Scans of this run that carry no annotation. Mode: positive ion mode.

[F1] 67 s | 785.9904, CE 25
m/z (Th)  Height
133.0851  19
149.0235  23
193.0498  100
526.7963  21
588.1845  22
769.1738  67

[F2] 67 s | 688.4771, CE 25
m/z (Th)  Height
212.2373  12
274.2742  100

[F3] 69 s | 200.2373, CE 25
m/z (Th)  Height
85.1017   1
200.2374  100

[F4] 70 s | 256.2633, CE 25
m/z (Th)  Height
88.0764   2
256.2635  100

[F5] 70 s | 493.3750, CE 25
m/z (Th)  Height
94.1292   3
102.1282  100
382.8463  3

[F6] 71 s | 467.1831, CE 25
m/z (Th)  Height
97.4795   37
97.4850   20
111.7442  17
216.8429  19
221.4296  16
231.0166  19
231.7223  18
467.1822  100

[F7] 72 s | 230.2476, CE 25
m/z (Th)  Height
212.2377  2
230.2480  100

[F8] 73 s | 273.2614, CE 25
m/z (Th)  Height
100.0761  3
255.2512  100
273.2618  53

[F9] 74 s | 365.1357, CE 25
m/z (Th)  Height
86.5982   4
91.0194   3
97.4820   8
101.2679  4
129.7100  4
151.2574  4
174.7604  4
226.7101  4
243.0989  5
365.1364  100

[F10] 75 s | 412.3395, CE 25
m/z (Th)  Height
103.0796  1
103.0876  1
412.3401  100

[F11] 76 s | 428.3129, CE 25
m/z (Th)  Height
97.4793   19
135.7478  9
147.6316  9
279.9313  8
309.6576  11
413.2457  9
428.3138  100

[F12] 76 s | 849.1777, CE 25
m/z (Th)  Height
117.0917  26
150.9016  21
295.0353  23
531.0793  25
667.2765  23
741.8820  28
770.7938  28
849.1743  100

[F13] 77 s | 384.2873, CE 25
m/z (Th)  Height
77.0283   71
81.0710   100
90.0990   67
110.9192  96
232.0335  75

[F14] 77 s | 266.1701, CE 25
m/z (Th)  Height
96.9856   100
107.1002  100
180.7814  91
181.8600  91
235.0123  97

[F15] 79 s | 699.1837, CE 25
m/z (Th)  Height
239.7420  6
326.8920  5
387.3187  5
699.1813  100

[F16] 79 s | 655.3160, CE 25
m/z (Th)  Height
83.0498   17
181.0264  17
283.1090  10
310.2913  12
313.1201  39
369.1830  39
487.1259  9
543.1903  100
599.2542  94
655.3144  65

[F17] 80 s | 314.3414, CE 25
m/z (Th)  Height
255.2315  1
314.3417  100

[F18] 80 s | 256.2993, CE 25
m/z (Th)  Height
136.1808  1
201.9198  1
212.2372  5
256.3001  100

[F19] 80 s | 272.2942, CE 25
m/z (Th)  Height
76.0762   1
175.1219  1
214.0064  5
254.2480  11
272.2947  100

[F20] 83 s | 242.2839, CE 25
m/z (Th)  Height
88.0763   1
242.2843  100

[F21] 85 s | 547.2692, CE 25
m/z (Th)  Height
119.0858  100
133.0648  5

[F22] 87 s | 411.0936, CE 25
m/z (Th)  Height
84.9537   6
86.1850   7
97.4796   24
97.4865   14
109.4758  7
125.3374  6
362.9729  7
411.0935  100

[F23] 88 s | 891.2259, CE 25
m/z (Th)  Height
99.0250   7
246.8107  5
711.4182  7
878.2292  6
891.2262  100

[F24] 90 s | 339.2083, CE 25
m/z (Th)  Height
81.0705   4
83.0861   3
227.0833  27
283.1458  100

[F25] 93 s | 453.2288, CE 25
m/z (Th)  Height
80.0022   5
88.0485   5
102.1283  100
173.1006  5
224.2859  6
314.8314  5

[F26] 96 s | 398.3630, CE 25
m/z (Th)  Height
104.0245  3
119.0861  4
149.0237  8
171.8004  3
328.2858  3
336.3268  14
361.1047  4
398.3622  100

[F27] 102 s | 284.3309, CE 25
m/z (Th)  Height
284.2968  2
284.3040  2
284.3312  100

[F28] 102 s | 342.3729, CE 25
m/z (Th)  Height
85.5896   1
342.3731  100

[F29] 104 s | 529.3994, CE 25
m/z (Th)  Height
184.0735  100

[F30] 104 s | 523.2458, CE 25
m/z (Th)  Height
184.0735  100
185.0769  23
523.2452  40

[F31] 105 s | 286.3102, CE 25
m/z (Th)  Height
268.2996  2
286.3106  100

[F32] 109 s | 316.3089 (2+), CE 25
m/z (Th)  Height
84.0815   3
97.4807   5
140.1435  54
141.1473  4
266.8929  5
316.3096  32
450.4283  3
492.4755  100
493.4785  23

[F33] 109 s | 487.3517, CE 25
m/z (Th)  Height
133.1008  12
134.1051  8
282.7789  4
346.2914  6
346.3335  100
487.3587  14

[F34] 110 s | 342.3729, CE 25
m/z (Th)  Height
97.4847   1
283.2637  2
342.3732  100

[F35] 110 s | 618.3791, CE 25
m/z (Th)  Height
88.1127   100
119.0858  3

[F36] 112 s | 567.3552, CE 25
m/z (Th)  Height
86.0971   14
104.1075  100
508.2822  28
567.3555  16

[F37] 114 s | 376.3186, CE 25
m/z (Th)  Height
119.9881  1
198.0805  1
229.0403  1
376.3186  100

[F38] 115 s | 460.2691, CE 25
m/z (Th)  Height
119.0858  100
135.0806  21
135.0900  4
415.2127  5

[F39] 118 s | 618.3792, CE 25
m/z (Th)  Height
88.1127   100
119.0863  4

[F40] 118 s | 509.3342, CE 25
m/z (Th)  Height
120.9664  9
164.0083  4
176.9929  3
346.3318  11
367.2844  5
368.2872  27
448.2822  21
466.2927  100
466.3591  4
509.3357  20

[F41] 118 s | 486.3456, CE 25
m/z (Th)  Height
97.4843   8
123.0099  7
212.4818  8
345.3268  100

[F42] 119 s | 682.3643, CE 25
m/z (Th)  Height
469.1190  3
525.1810  26
581.2430  100
637.3056  80
682.3600  5

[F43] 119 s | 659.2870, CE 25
m/z (Th)  Height
391.1638  1
659.2875  100

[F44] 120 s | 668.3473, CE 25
m/z (Th)  Height
393.0858  6
525.1805  26
581.2428  100
637.3055  82

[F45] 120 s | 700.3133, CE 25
m/z (Th)  Height
659.2879  100
700.3083  3

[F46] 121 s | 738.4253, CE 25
m/z (Th)  Height
102.1282  100

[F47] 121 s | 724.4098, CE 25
m/z (Th)  Height
88.1127   100

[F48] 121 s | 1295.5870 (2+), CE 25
m/z (Th)  Height
659.2874  100
700.3137  6

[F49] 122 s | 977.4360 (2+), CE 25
m/z (Th)  Height
659.2875  100
660.2911  44
661.2922  4
700.3132  6

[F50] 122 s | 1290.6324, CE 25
m/z (Th)  Height
525.1799  14
581.2433  74
581.3360  3
637.3056  100

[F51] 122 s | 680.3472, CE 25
m/z (Th)  Height
127.0345  11
127.0944  11
184.0732  15
263.3164  13
460.1856  12
525.1782  27
580.8739  11
581.1647  11
581.2441  100
637.3041  69

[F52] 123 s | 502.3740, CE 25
m/z (Th)  Height
88.1127   6
200.2010  60
231.7985  3
381.0675  2
443.2539  4
459.2489  5
502.3753  100

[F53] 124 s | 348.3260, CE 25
m/z (Th)  Height
100.0846  1
149.1780  1
211.8521  1
259.8308  1
348.3262  100

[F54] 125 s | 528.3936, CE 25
m/z (Th)  Height
86.0974   7
90.0247   4
104.1076  77
184.0734  100
248.1103  4
345.3257  5
422.2752  4
510.3798  10
528.3935  33

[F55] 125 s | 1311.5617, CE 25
m/z (Th)  Height
118.1357  21
189.8158  16
203.0385  16
385.9830  19
427.3075  17
675.2618  93
676.2648  100
691.6579  22
1019.8420 18

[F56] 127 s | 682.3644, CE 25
m/z (Th)  Height
337.0242  4
393.0850  5
469.1201  3
525.1820  26
581.2437  100
581.3352  5
637.3059  78
682.3563  4

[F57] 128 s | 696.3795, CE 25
m/z (Th)  Height
201.2542  50
355.2938  44
581.2412  100
637.2997  60
656.8064  48

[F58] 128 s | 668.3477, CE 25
m/z (Th)  Height
184.0734  5
393.0871  6
525.1818  21
581.2435  100
581.3352  5
637.3057  82

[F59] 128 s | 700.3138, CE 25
m/z (Th)  Height
190.9805  5
207.1302  6
659.1795  8
659.2872  100
700.3091  9

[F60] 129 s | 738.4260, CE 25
m/z (Th)  Height
102.1283  100

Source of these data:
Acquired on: Thermo Q Exactive Orbitrap
Method: positive ion mode
Run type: pooled QC
Run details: chromatography: Reversed phase; ACQUITY UPLC CSH C18 (150 x 2.1mm,1.7um); sample source: Renal cancer cells (RCC4) Factor Value[Ion; material: Renal cancer cells (RCC4)
Project: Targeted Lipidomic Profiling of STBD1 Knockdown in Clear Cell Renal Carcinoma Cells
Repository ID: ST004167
